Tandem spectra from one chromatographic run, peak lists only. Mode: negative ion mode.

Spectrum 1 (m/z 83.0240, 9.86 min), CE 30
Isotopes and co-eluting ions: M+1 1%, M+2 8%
strong (>30%): 83.0240
weak (<5%): 66.9580 65.0199

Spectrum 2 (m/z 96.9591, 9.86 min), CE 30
strong (>30%): 96.9591
weak (<5%): 79.9561 61.8142 61.4642 56.1057 54.2898 50.5745

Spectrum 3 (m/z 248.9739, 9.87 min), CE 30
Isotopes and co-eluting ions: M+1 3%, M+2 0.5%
strong (>30%): 248.9742 165.1416 141.5758 112.2980 71.5303 50.8195

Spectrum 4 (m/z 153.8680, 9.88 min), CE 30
strong (>30%): 153.8679 127.0252 87.9994 85.0033
medium (5-30%): 150.0461 96.9589 51.0337

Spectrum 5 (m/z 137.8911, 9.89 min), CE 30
strong (>30%): 137.8911 108.0208
medium (5-30%): 134.0380 104.8664 96.9592 90.1178

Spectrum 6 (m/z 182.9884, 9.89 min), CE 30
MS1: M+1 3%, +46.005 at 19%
strong (>30%): 112.9847 68.9946

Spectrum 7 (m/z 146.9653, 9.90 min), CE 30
strong (>30%): 61.9872

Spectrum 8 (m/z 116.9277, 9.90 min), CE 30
strong (>30%): 116.9277
medium (5-30%): 99.9249 66.0086
weak (<5%): 100.9249 90.0086 73.0283 59.0127

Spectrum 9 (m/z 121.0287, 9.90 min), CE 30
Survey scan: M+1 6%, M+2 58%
strong (>30%): 121.0287
medium (5-30%): 107.9625 93.0333 70.9380 61.9871

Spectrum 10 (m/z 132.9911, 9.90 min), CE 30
strong (>30%): 112.9847 68.9946
medium (5-30%): 115.9198

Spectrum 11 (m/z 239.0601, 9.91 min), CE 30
strong (>30%): 223.0286
medium (5-30%): 224.0289 91.0210 74.9897

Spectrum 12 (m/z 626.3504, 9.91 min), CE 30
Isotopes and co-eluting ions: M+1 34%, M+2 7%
strong (>30%): 61.9872
medium (5-30%): 534.8671 451.2953 343.9583 204.2182 165.1540 165.1408 165.0953

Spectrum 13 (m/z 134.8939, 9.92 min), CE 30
strong (>30%): 134.8940
weak (<5%): 99.9247 61.9871

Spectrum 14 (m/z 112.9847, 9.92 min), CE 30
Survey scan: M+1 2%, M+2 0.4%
strong (>30%): 68.9946
weak (<5%): 112.9847

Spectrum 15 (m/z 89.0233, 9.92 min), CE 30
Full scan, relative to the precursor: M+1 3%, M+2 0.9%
strong (>30%): 89.0233
weak (<5%): 77.6491 71.9858 71.0129 56.6043 51.7060

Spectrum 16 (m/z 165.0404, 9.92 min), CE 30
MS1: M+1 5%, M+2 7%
strong (>30%): 149.0091
medium (5-30%): 165.0406 150.0087 74.9896

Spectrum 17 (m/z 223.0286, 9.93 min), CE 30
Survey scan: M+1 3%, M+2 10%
strong (>30%): 223.0286
medium (5-30%): 149.0090 74.9896
weak (<5%): 206.9967 165.1423 92.9178 85.1193

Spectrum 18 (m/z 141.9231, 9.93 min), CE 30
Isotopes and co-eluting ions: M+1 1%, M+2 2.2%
strong (>30%): 99.9249
medium (5-30%): 141.9235
weak (<5%): 109.9330

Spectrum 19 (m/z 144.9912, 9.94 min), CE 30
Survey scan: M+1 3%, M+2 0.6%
strong (>30%): 115.9201 80.9947
medium (5-30%): 118.0149 109.9096 83.0494 78.8983

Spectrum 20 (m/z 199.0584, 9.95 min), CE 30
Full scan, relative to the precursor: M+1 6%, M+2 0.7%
strong (>30%): 61.9871
medium (5-30%): 165.1449 164.8356 162.8385

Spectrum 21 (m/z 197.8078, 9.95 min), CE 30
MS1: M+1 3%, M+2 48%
strong (>30%): 197.8087 162.8390 160.8416 61.9870
medium (5-30%): 165.1488 165.1244 68.9944

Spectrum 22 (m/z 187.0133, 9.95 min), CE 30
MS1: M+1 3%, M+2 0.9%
strong (>30%): 184.1010 165.2003 165.1468 165.1195 125.0964 102.8930

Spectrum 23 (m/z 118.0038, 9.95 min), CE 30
strong (>30%): 66.0086
medium (5-30%): 118.0040 100.9250

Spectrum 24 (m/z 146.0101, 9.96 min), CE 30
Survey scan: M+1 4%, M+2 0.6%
strong (>30%): 61.9872

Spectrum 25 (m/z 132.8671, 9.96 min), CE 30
strong (>30%): 132.8672 112.9847 68.9946
medium (5-30%): 115.9199

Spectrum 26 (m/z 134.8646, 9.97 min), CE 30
strong (>30%): 134.8651
medium (5-30%): 99.9249

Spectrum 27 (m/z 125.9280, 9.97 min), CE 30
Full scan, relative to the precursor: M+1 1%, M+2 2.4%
strong (>30%): 125.9281
weak (<5%): 118.1741 109.5842 94.0121 69.5097 58.1259 57.2080 53.2392 50.5696

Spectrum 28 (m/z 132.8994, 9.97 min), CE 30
strong (>30%): 132.8995 112.9846 68.9945
medium (5-30%): 115.9202

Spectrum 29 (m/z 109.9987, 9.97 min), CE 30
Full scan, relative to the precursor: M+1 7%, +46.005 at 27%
strong (>30%): 109.9986
medium (5-30%): 83.2725 66.0085 65.8287

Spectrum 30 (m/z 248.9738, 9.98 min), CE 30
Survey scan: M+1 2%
strong (>30%): 248.9743 165.1527
medium (5-30%): 216.1977 165.1925 165.1407 116.0715 112.9841 61.9872

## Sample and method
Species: Homo sapiens
Instrument: Thermo Q Exactive Orbitrap
This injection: time: 24 h; method: negative mode, reversed phase; material: cultured cells; strain: T24 bladder cancer cell line; sample source: T24 cells; treatment: Hypoxia plus glucose restriction
Dataset: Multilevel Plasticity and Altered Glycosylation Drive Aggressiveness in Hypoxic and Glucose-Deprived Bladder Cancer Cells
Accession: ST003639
